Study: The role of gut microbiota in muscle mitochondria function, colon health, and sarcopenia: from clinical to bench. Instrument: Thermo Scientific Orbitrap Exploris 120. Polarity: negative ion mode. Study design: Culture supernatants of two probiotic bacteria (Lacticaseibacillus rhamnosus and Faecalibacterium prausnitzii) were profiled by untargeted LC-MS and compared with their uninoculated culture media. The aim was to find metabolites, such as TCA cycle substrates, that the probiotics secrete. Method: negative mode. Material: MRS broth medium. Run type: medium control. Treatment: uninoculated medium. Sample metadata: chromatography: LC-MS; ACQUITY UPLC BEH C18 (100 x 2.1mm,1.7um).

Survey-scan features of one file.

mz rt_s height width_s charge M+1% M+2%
563.2 228 1.5e5 5 - - -
499.0 228 1.3e5 4 - - -
493.2 228 1.2e5 6 - - -
451.2 228 1.0e5 12 - - -
641.3 228 9.4e4 5 - - -
708.3 228 8.5e4 6 - - -
696.3 228 7.3e4 5 - - -
129.0 228 8.9e5 3 - - -
606.8 228 4.0e5 4 1 32 -
358.1 228 3.8e5 3 - - -
236.1 228 3.2e5 8 - - -
427.2 228 2.6e5 3 - - -
162.0 228 1.6e5 6 - - -
1062.5 228 1.3e5 3 - - -
495.7 228 1.2e5 3 - - -
646.3 228 9.4e4 7 - - -
251.1 228 9.1e4 5 - - -
328.1 229 8.2e5 3 - - -
159.0 229 7.6e5 3 - - -
618.3 229 4.7e5 3 1 33 -
212.1 229 4.5e5 5 - - -
607.3 229 2.9e5 6 - - -
222.1 229 1.8e5 4 - - -
591.3 229 1.4e5 3 - - -
497.3 229 1.1e5 3 - - -
163.0 230 1.7e6 4 - - -
156.0 230 1.3e6 3 - - -
296.1 230 1.0e6 3 1 12 16
486.2 230 8.8e5 7 - - -
382.2 230 3.1e5 2 - - -
716.3 230 3.1e5 3 - - -
621.8 230 2.6e5 3 - - -
140.0 230 2.4e5 3 - - -
765.4 230 2.4e5 4 - - -
577.2 230 2.1e5 3 - - -
172.0 230 1.9e5 8 - - -
270.1 230 1.7e5 4 - - -
112.0 230 1.5e5 8 - - -
256.2 230 1.5e5 7 - - -
456.2 230 1.3e5 9 - - -
706.3 230 1.2e5 3 - - -
513.3 230 1.1e5 5 - - -
376.1 230 1.7e6 3 1 20 -
359.2 230 1.6e6 4 1 15 -
420.2 230 1.5e6 9 - - -
248.1 230 1.2e6 3 - - -
442.2 230 7.4e5 3 - - -
802.3 230 6.5e5 3 1 30 -
744.3 230 5.8e5 3 1 40 -
712.3 230 5.3e5 4 1 33 -
549.2 230 5.1e5 3 - - -
253.1 230 5.0e5 5 - - -
173.0 230 4.8e5 7 - - -
481.2 230 3.8e5 3 - - -
970.4 230 3.5e5 3 1 44 -
281.1 230 3.0e5 4 - - -
522.2 230 2.9e5 6 - - -
277.1 230 2.6e5 6 - - -
472.2 230 2.3e5 5 - - -
428.2 230 2.2e5 5 - - -
301.1 230 2.1e5 5 - - -
335.1 230 2.0e5 3 - - -
372.2 230 1.7e5 5 - - -
446.2 230 1.7e5 10 - - -
506.2 230 1.6e5 3 - - -
462.2 230 1.5e5 3 - - -
491.3 230 1.1e5 5 - - -
541.2 230 1.0e5 13 - - -
184.0 230 7.3e4 10 - - -
364.1 231 1.7e6 3 - - -
286.1 231 1.7e6 3 - - -
217.0 231 1.4e6 3 - - -
152.1 231 1.4e6 3 - - -
332.1 231 1.3e6 3 1 19 18
435.2 231 1.2e6 3 1 18 -
168.0 231 1.2e6 3 - - -
314.1 231 1.1e6 3 - - -
224.1 231 1.1e6 3 - - -
487.2 231 9.8e5 3 - - -
190.1 231 9.5e5 6 - - -
250.1 231 9.1e5 7 - - -
148.0 231 9.0e5 5 - - -
345.2 231 8.6e5 4 - - -
246.1 231 8.4e5 6 - - -
249.1 231 8.1e5 3 - - -
204.1 231 7.0e5 5 - - -
413.1 231 5.9e5 3 - - -
273.1 231 5.7e5 5 - - -
508.2 231 5.2e5 5 - - -
634.8 231 5.2e5 4 1 31 -
234.1 231 5.0e5 12 - - -
600.3 231 4.5e5 3 - - -
165.0 231 4.5e5 6 - - -
308.1 231 4.4e5 3 - - -
344.1 231 3.8e5 3 - - -
663.3 231 3.1e5 3 1 33 -
454.2 231 3.1e5 4 - - -
412.2 231 3.0e5 3 - - -
230.1 231 2.8e5 3 - - -
819.4 231 2.8e5 7 1 34 -
504.2 231 2.6e5 5 - - -
429.2 231 2.5e5 5 - - -
579.2 231 2.5e5 5 - - -
815.4 231 2.4e5 4 - - -
632.3 231 2.4e5 4 - - -
324.1 231 2.2e5 3 - - -
671.8 231 2.0e5 7 - - -
561.3 231 1.9e5 6 - - -
213.1 231 1.8e5 3 - - -
529.3 231 1.7e5 5 - - -
645.3 231 1.6e5 7 - - -
469.2 231 1.6e5 3 - - -
495.2 231 1.5e5 9 - - -
861.4 231 1.5e5 5 - - -
555.2 231 1.4e5 7 - - -
498.2 231 1.3e5 3 - - -
271.1 231 1.1e5 7 - - -
657.3 231 1.1e5 3 - - -
471.2 231 1.0e5 5 - - -
650.3 231 9.0e4 3 - - -
362.1 232 1.4e6 3 - - -
433.2 232 1.2e6 3 - - -
321.1 232 1.1e6 3 - - -
375.1 232 1.1e6 3 - - -
416.2 232 1.0e6 3 1 16 -
478.2 232 1.0e6 4 1 49 -
536.2 232 8.1e5 3 1 32 -
389.2 232 6.4e5 6 - - -
206.0 232 6.1e5 3 - - -
260.1 232 6.0e5 3 - - -
405.2 232 6.0e5 11 - - -
460.2 232 5.6e5 5 - - -
535.2 232 5.4e5 7 - - -
320.1 232 5.3e5 3 - - -
264.1 232 4.4e5 4 - - -
278.1 232 4.1e5 3 - - -
704.3 232 3.5e5 3 1 35 -
205.0 232 3.5e5 4 - - -
814.9 232 3.1e5 3 1 46 -
628.3 232 3.1e5 7 - - -
457.2 232 2.9e5 3 - - -
207.1 232 2.8e5 5 - - -
458.2 232 2.6e5 3 - - -
330.1 232 2.0e5 3 - - -
551.2 232 2.0e5 5 - - -
544.3 232 2.0e5 7 - - -
303.1 232 1.8e5 7 - - -
354.1 232 1.7e5 4 - - -
530.2 232 1.6e5 7 - - -
588.3 232 1.6e5 3 - - -
606.3 232 1.4e5 9 - - -
556.2 232 1.6e6 3 1 16 12
193.0 232 1.3e6 3 - - -
218.1 232 1.2e6 4 1 17 17
464.2 232 8.6e5 3 1 45 -
200.1 232 8.3e5 3 - - -
387.1 232 5.6e5 5 - - -
255.2 232 5.6e5 13 - - -
276.1 232 5.1e5 9 - - -
199.1 232 3.8e5 5 - - -
443.2 232 3.7e5 3 - - -
761.3 232 3.7e5 3 1 42 -
583.3 232 3.5e5 3 - - -
283.3 232 3.1e5 20 1 32 -
565.2 232 3.0e5 3 - - -
599.2 232 1.8e5 5 - - -
499.2 232 1.6e5 3 - - -
97.0 232 1.3e5 25 - - -
91.0 232 1.3e5 29 - - -
92.0 232 5.5e4 12 - - -
585.2 233 1.0e6 3 1 21 -
608.2 233 8.7e5 3 1 28 -
584.3 233 7.0e5 4 - - -
229.0 233 5.8e5 3 - - -
547.1 233 5.7e5 4 1 57 -
502.1 233 5.1e5 3 - - -
715.3 233 4.9e5 4 - - -
592.2 233 4.7e5 4 1 19 -
503.2 233 2.9e5 3 - - -
185.1 233 2.8e5 4 - - -
459.2 233 2.7e5 5 - - -
225.1 233 2.3e5 6 - - -
545.2 233 1.9e5 5 - - -
856.4 233 1.3e5 5 - - -
424.2 233 1.3e5 6 - - -
514.2 233 1.0e5 4 - - -
683.2 234 1.4e6 2 1 29 -
635.2 234 9.4e5 3 1 30 -
589.2 234 9.2e5 3 - - -
743.3 234 8.1e5 4 - - -
483.1 234 6.8e5 3 1 22 -
496.1 234 5.5e5 3 - - -
287.1 234 5.3e5 4 - - -
559.2 234 4.4e5 3 - - -
294.1 234 2.7e5 6 - - -
651.2 234 2.4e5 2 - - -
622.2 234 2.2e5 7 - - -
505.2 234 1.7e5 7 - - -
309.0 234 1.6e5 4 - - -
736.3 234 1.5e5 3 - - -
547.2 234 1.4e5 5 - - -
708.8 234 1.1e5 3 - - -
768.4 234 1.0e5 5 - - -
323.1 234 1.6e6 5 - - -
388.1 234 1.4e6 3 - - -
473.1 234 1.3e6 5 - - -
665.2 234 6.7e5 3 1 25 -
439.1 234 4.8e5 3 - - -
706.3 234 4.7e5 2 - - -
614.3 234 4.4e5 3 - - -
560.3 234 4.3e5 3 - - -
798.4 234 4.3e5 3 1 54 -
202.0 234 3.8e5 3 - - -
395.1 234 3.7e5 3 - - -
578.2 234 3.3e5 3 - - -
730.3 234 2.8e5 6 - - -
546.2 234 1.9e5 3 - - -
570.3 234 1.8e5 9 - - -
733.3 234 1.7e5 3 - - -
348.1 234 1.4e5 5 - - -
668.2 234 1.4e5 5 - - -
364.1 235 1.5e6 3 - - -
688.2 235 4.9e5 3 - - -
235.0 235 4.3e5 3 - - -
434.2 235 4.1e5 3 - - -
300.1 235 3.6e5 3 - - -
795.4 235 3.3e5 4 1 36 -
675.3 235 2.7e5 3 - - -
523.3 235 1.9e5 3 - - -
748.3 235 1.7e5 5 - - -
672.3 235 1.6e5 7 - - -
843.9 235 1.6e5 3 - - -
382.1 236 1.6e6 3 - - -
627.3 236 1.1e6 6 - - -
304.5 236 8.6e5 3 - - -
648.3 236 6.6e5 3 1 23 -
646.3 236 6.1e5 3 - - -
448.2 236 5.8e5 3 - - -
629.8 236 5.5e5 3 - - -
610.1 236 5.2e5 4 - - -
331.2 236 4.9e5 5 - - -
353.1 236 4.6e5 4 - - -
494.2 236 4.4e5 8 - - -
680.3 236 3.7e5 6 - - -
648.8 236 3.5e5 3 - - -
575.2 236 3.3e5 3 - - -
786.4 236 2.1e5 4 1 37 -
322.6 236 2.1e5 3 - - -
452.2 236 1.8e5 3 - - -
879.4 236 1.6e5 3 - - -
866.4 236 1.5e5 3 - - -
322.1 236 8.3e4 4 - - -
257.1 236 1.3e6 3 - - -
431.1 236 9.9e5 4 - - -
383.1 236 9.3e5 5 - - -
376.1 236 9.0e5 3 - - -
600.3 236 7.4e5 3 - - -
650.2 236 5.8e5 2 - - -
679.8 236 4.4e5 6 1 32 -
340.1 236 4.0e5 7 - - -
286.1 236 4.0e5 4 - - -
432.7 236 3.7e5 3 - - -
461.2 236 3.3e5 3 - - -
237.0 236 3.3e5 6 - - -
398.7 236 3.3e5 2 - - -
742.3 236 2.6e5 3 - - -
415.2 236 2.3e5 8 - - -
571.2 236 2.2e5 7 - - -
598.3 236 1.8e5 7 - - -
532.2 236 1.8e5 13 - - -
878.9 236 1.7e5 4 - - -
523.8 236 1.3e5 4 - - -
604.3 236 8.7e4 7 - - -
445.2 236 7.8e4 6 - - -
587.1 237 1.1e6 3 1 12 -
533.2 237 6.6e5 3 1 24 -
540.2 237 3.1e5 3 - - -
110.0 237 2.9e5 7 - - -
588.1 237 2.6e5 3 - - -
597.3 237 1.7e5 4 - - -
566.3 237 1.6e5 3 1 56 -
86.0 237 1.3e5 5 - - -
531.2 237 1.3e5 3 - - -
822.9 237 1.0e5 5 - - -
823.4 237 8.3e4 3 - - -
277.1 237 6.2e4 7 - - -
183.1 237 5.3e4 6 - - -
650.3 238 1.6e6 2 - - -
650.8 238 1.0e6 3 - - -
438.6 238 1.0e6 3 - - -
324.5 238 6.7e5 4 - - -
587.3 238 5.9e5 3 1 23 -
549.3 238 5.2e5 3 1 28 -
738.3 238 4.8e5 3 - - -
499.2 238 4.7e5 7 1 34 -
658.3 238 3.7e5 3 - - -
189.0 238 3.4e5 5 - - -
454.2 238 3.4e5 3 - - -
385.1 238 2.6e5 4 - - -
658.8 238 2.5e5 3 - - -
301.1 238 2.4e5 4 - - -
479.7 238 2.3e5 3 - - -
878.1 238 1.9e5 3 - - -
223.0 238 1.5e5 4 - - -
566.8 238 1.2e5 3 - - -
765.4 238 9.1e4 4 - - -
634.8 238 8.6e4 3 - - -
196.0 238 8.5e4 3 - - -
591.3 238 8.2e4 6 - - -
96.0 238 7.5e4 25 - - -
94.0 238 6.8e4 19 - - -
368.1 238 6.7e4 7 - - -
590.8 238 5.9e4 3 - - -
740.3 238 4.9e4 4 - - -
140.0 238 4.9e4 5 - - -
377.1 238 4.1e5 3 - - -
200.1 238 3.5e5 5 - - -
262.1 238 3.4e5 5 - - -
149.0 238 3.3e5 3 - - -
601.3 238 2.6e5 7 - - -
718.4 238 2.3e5 3 - - -
671.3 238 1.9e5 4 - - -
432.2 238 1.9e5 12 - - -
637.3 238 1.6e5 3 - - -
895.9 238 1.2e5 4 - - -
784.3 238 1.1e5 5 - - -
652.8 238 1.1e5 5 - - -
515.2 238 9.1e4 6 - - -
634.3 238 8.4e4 3 - - -
438.2 238 7.4e4 3 - - -
619.3 238 7.0e4 7 - - -
137.0 238 4.5e4 7 - - -
314.1 239 7.1e5 3 - - -
459.2 239 6.5e5 3 1 33 -
295.1 239 5.3e5 3 - - -
185.1 239 4.1e5 3 - - -
371.1 239 2.3e5 4 - - -
679.3 239 2.1e5 10 - - -
386.0 239 1.6e5 3 - - -
503.2 239 1.6e5 7 - - -
712.3 239 1.3e5 3 - - -
705.3 239 8.0e4 3 - - -
492.2 239 4.6e4 3 - - -
629.3 240 1.7e6 3 1 31 -
420.2 240 1.1e6 3 1 30 -
243.1 240 1.0e6 3 - - -
580.3 240 7.1e5 3 1 29 -
727.3 240 5.8e5 3 - - -
350.1 240 5.6e5 3 1 17 -
450.2 240 4.6e5 5 - - -
349.1 240 2.8e5 3 - - -
682.3 240 2.5e5 3 - - -
851.4 240 2.1e5 3 - - -
687.8 240 2.1e5 6 - - -
716.3 240 2.1e5 4 - - -
645.3 240 2.0e5 5 - - -
715.8 240 1.8e5 3 - - -
851.9 240 1.4e5 3 - - -
702.3 240 1.3e5 3 - - -
569.2 240 1.3e5 3 - - -
662.8 240 1.3e5 4 - - -
530.2 240 1.2e5 7 - - -
785.3 240 1.1e5 4 - - -
411.1 240 8.3e4 9 - - -
611.8 240 7.3e4 3 - - -
641.1 240 5.0e4 23 - - -
766.8 240 1.4e6 3 1 16 -
406.2 240 1.1e6 4 - - -
336.1 240 9.5e5 3 1 10 -
418.2 240 9.2e5 4 1 19 -
616.3 240 6.5e5 3 1 39 -
542.8 240 6.4e5 5 1 22 -
210.1 240 4.7e5 3 - - -
334.1 240 4.4e5 3 1 12 -
272.1 240 4.2e5 3 - - -
543.3 240 4.0e5 4 - - -
299.1 240 3.7e5 3 - - -
688.3 240 3.5e5 3 - - -
249.1 240 3.5e5 3 - - -
270.1 240 3.2e5 3 - - -
343.1 240 2.9e5 3 - - -
434.2 240 2.5e5 5 - - -
510.6 240 1.8e5 3 - - -
269.1 240 1.7e5 4 - - -
933.4 240 1.4e5 3 - - -
510.9 240 1.4e5 3 - - -
866.4 240 1.2e5 4 - - -
896.4 240 1.2e5 3 - - -
825.4 240 1.0e5 3 - - -
548.2 240 9.9e4 6 - - -
484.2 240 7.7e4 3 - - -
458.3 240 5.0e4 6 - - -
166.1 240 4.4e4 6 - - -
766.3 241 1.5e6 3 1 48 -
489.2 241 8.5e5 3 1 21 9
887.4 241 6.7e5 3 1 26 -
316.1 241 6.6e5 4 - - -
258.0 241 5.9e5 3 - - -
448.7 241 4.2e5 3 - - -
445.2 241 3.9e5 7 - - -
